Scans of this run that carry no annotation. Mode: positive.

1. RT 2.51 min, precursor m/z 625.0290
622.028:1.00
623.031:0.16
540.005:0.15
558.020:0.06
477.990:0.05
475.994:0.05
393.970:0.03
455.987:0.03
541.009:0.02
331.954:0.02

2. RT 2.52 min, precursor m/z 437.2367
437.238:1.00
338.927:0.17
242.973:0.11
239.897:0.10
133.099:0.10
237.077:0.10
274.084:0.10
318.878:0.10
343.093:0.09
168.869:0.09
277.122:0.07
323.223:0.07
198.036:0.06
133.972:0.05

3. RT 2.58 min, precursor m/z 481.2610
481.264:1.00
244.850:0.15
375.003:0.14
236.130:0.13
226.906:0.13
149.010:0.13
204.885:0.13
312.785:0.11
432.103:0.11
329.920:0.11
418.881:0.10
84.955:0.10
198.011:0.10
287.036:0.10
417.009:0.10
449.848:0.10
131.975:0.09
399.126:0.09

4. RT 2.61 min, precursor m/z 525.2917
525.287:1.00
334.865:0.15
312.036:0.11
130.982:0.10
315.895:0.10
505.050:0.10
357.927:0.10
86.095:0.09
174.015:0.09
456.008:0.09
321.989:0.09
352.877:0.09
368.062:0.09
439.729:0.09
204.031:0.09
272.970:0.09
385.011:0.09
415.174:0.09

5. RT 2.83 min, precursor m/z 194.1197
135.044:1.00
107.050:0.56
136.050:0.11
77.039:0.06
105.009:0.06
143.971:0.05
161.986:0.05
162.924:0.05
168.926:0.05
189.052:0.04
98.059:0.04
149.047:0.04
152.086:0.04
105.069:0.03
113.964:0.03
153.017:0.03
149.902:0.03

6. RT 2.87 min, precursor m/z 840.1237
219.101:1.00
413.254:0.19
221.108:0.13
662.009:0.12
604.258:0.12
308.055:0.11
433.799:0.11
260.122:0.11
369.851:0.11
383.787:0.11
220.103:0.10
340.870:0.10
790.176:0.09
613.365:0.09
702.706:0.09
824.881:0.09
553.979:0.08
718.726:0.08

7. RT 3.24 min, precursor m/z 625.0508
622.029:1.00
623.032:0.15
540.006:0.13
477.989:0.04
558.015:0.04
455.987:0.03
393.971:0.02
541.007:0.02

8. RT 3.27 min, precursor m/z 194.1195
135.044:1.00
107.049:0.63
84.959:0.16
194.117:0.13
122.098:0.10
148.039:0.09
168.924:0.08
108.051:0.07
152.937:0.06
112.953:0.06
129.961:0.06
136.045:0.05

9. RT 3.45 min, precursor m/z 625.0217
622.029:1.00
623.032:0.18
540.006:0.11
477.989:0.05
558.017:0.04
475.995:0.03
393.972:0.03
455.986:0.02
541.010:0.02

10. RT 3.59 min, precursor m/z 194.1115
135.044:1.00
107.050:0.55
108.056:0.13
101.945:0.11
136.049:0.11
98.059:0.07
79.059:0.06
141.007:0.06
106.065:0.06
85.944:0.05
121.962:0.05
130.998:0.05
147.960:0.05
162.896:0.04
93.071:0.04
134.035:0.04
140.952:0.04
143.049:0.04

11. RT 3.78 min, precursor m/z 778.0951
157.082:1.00
514.874:0.11
623.346:0.11
708.801:0.11
584.993:0.11
726.069:0.10
229.989:0.09
528.951:0.09
592.895:0.09
216.892:0.09
478.782:0.08
539.930:0.08
623.020:0.08
486.933:0.08
761.269:0.08
440.880:0.07
467.233:0.07
520.871:0.07

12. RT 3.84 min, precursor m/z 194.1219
135.044:1.00
107.050:0.50
152.885:0.13
117.935:0.11
84.960:0.09
160.909:0.09
149.965:0.09
89.037:0.08
105.070:0.07
111.028:0.07
186.937:0.07
137.095:0.06
108.051:0.05

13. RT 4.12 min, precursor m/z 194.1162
135.044:1.00
107.048:0.73
105.069:0.17
79.056:0.13
140.980:0.11
113.945:0.09
136.048:0.08
158.951:0.08
77.037:0.08
137.041:0.06
90.976:0.06
84.957:0.04
108.860:0.04

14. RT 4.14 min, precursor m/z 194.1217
135.045:1.00
107.049:0.63
98.985:0.10
147.051:0.07
185.049:0.07
172.951:0.06
95.049:0.06
165.087:0.06
77.041:0.06
108.056:0.05
108.963:0.05
92.902:0.05
84.960:0.05
105.070:0.04
146.870:0.03
100.860:0.03
118.919:0.02

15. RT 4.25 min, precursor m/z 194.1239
107.050:1.00
135.045:0.60
108.053:0.19
136.047:0.17
185.927:0.07
99.989:0.06
108.913:0.05
188.926:0.05
97.994:0.05
132.045:0.05
90.903:0.05
146.997:0.04
108.845:0.03
131.087:0.03
113.961:0.03

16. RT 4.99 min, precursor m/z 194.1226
135.044:1.00
107.049:0.40
194.119:0.11
133.995:0.07
108.052:0.06
150.977:0.06
121.099:0.05
152.931:0.05
136.044:0.05
108.913:0.05
99.948:0.05

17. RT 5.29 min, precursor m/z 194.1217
135.045:1.00
107.050:0.61
136.049:0.09
123.073:0.06
135.916:0.06
83.945:0.06
131.974:0.06
125.966:0.05
189.926:0.05
151.941:0.05
170.959:0.05
155.016:0.05
105.074:0.04
134.941:0.04
79.055:0.04
140.112:0.04
99.045:0.04
137.137:0.03

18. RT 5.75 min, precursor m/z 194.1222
135.044:1.00
107.049:0.66
108.052:0.12
136.046:0.07
133.933:0.06
119.046:0.06
183.015:0.06
95.052:0.06
153.077:0.06
135.137:0.05
164.111:0.05
114.911:0.05
84.034:0.05
123.961:0.05
160.921:0.05
77.037:0.04
149.941:0.04
91.053:0.04

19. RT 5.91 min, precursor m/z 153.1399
153.138:1.00
110.062:0.11
94.054:0.10
125.108:0.09
97.966:0.08
84.959:0.08
97.085:0.07
97.993:0.07
118.946:0.07
106.065:0.07
137.084:0.06
96.079:0.06
83.068:0.04

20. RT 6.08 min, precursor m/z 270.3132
186.219:1.00
126.969:0.38
187.226:0.38
221.051:0.36
190.892:0.35
102.130:0.34
222.135:0.34
142.952:0.29
84.959:0.28
254.944:0.24
156.041:0.19
264.913:0.17

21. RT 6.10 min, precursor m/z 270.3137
270.317:1.00
186.220:0.25
102.127:0.09
255.107:0.09
136.066:0.09
96.996:0.08
164.881:0.08
182.938:0.07
229.060:0.07
213.134:0.07
144.093:0.06
135.969:0.06
98.974:0.06
84.937:0.06
132.983:0.05
156.983:0.05
84.958:0.05
197.013:0.05

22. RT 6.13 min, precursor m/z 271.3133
186.223:1.00
271.317:0.51
88.078:0.30
115.037:0.29
228.240:0.29
99.993:0.27
102.088:0.27
143.004:0.26
206.924:0.26
218.876:0.25
96.995:0.23
192.911:0.23
141.883:0.22
187.224:0.21
256.272:0.21
151.867:0.19
204.840:0.19
188.874:0.15

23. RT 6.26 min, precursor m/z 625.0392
622.029:1.00
623.032:0.22
540.006:0.12
477.992:0.05
558.009:0.04
475.995:0.04
289.942:0.03
393.971:0.03
541.008:0.03
455.988:0.02

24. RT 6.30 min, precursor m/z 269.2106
186.223:1.00
102.127:0.55
195.124:0.55
149.136:0.52
197.069:0.52
227.159:0.51
207.997:0.49
187.224:0.44
163.116:0.41
256.110:0.38
90.978:0.37
137.964:0.37
211.152:0.37
254.245:0.37
227.124:0.35
245.088:0.35

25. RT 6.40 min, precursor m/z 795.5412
795.546:1.00
264.929:0.18
321.250:0.16
482.894:0.16
128.954:0.15
733.050:0.15
339.152:0.13
408.863:0.12
264.275:0.12
311.923:0.11
128.140:0.11
139.070:0.11
760.321:0.10
140.950:0.10
437.194:0.10
735.091:0.10
117.957:0.09
142.951:0.09

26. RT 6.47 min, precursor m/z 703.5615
184.075:1.00
226.958:0.24
158.965:0.17
185.081:0.14
395.278:0.09
321.154:0.08
296.877:0.08
140.070:0.08
379.256:0.08
124.998:0.08
209.080:0.08
665.003:0.08
120.990:0.07
673.538:0.07
314.082:0.07
104.109:0.06
376.855:0.06
584.022:0.06

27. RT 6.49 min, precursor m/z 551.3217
551.315:1.00
203.924:0.12
298.341:0.12
119.078:0.11
234.885:0.10
168.978:0.10
280.902:0.09
549.366:0.08
238.217:0.08
253.140:0.08
489.263:0.08
82.947:0.07
419.288:0.07
502.184:0.06
269.008:0.06
243.163:0.05
461.915:0.05

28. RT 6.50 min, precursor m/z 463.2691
463.266:1.00
359.218:0.11
250.178:0.07
78.926:0.05
184.076:0.05
447.275:0.04
361.219:0.03
171.062:0.03
352.820:0.03
168.040:0.03

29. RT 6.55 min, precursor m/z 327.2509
327.252:1.00
176.118:0.11
197.059:0.09
245.880:0.09
268.897:0.09
256.129:0.08
229.103:0.08
280.850:0.08
253.899:0.07
271.918:0.07
311.315:0.07
230.860:0.07
133.977:0.06
235.897:0.05
212.860:0.05

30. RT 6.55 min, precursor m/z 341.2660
341.267:1.00
216.150:0.14
83.087:0.11
323.112:0.09
303.212:0.08
257.073:0.08
207.021:0.08
140.070:0.07
159.011:0.07
338.105:0.04

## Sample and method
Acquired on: maXis
Study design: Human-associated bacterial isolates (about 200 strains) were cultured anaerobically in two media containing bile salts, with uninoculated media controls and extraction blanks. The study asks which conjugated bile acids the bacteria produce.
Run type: blank
Method: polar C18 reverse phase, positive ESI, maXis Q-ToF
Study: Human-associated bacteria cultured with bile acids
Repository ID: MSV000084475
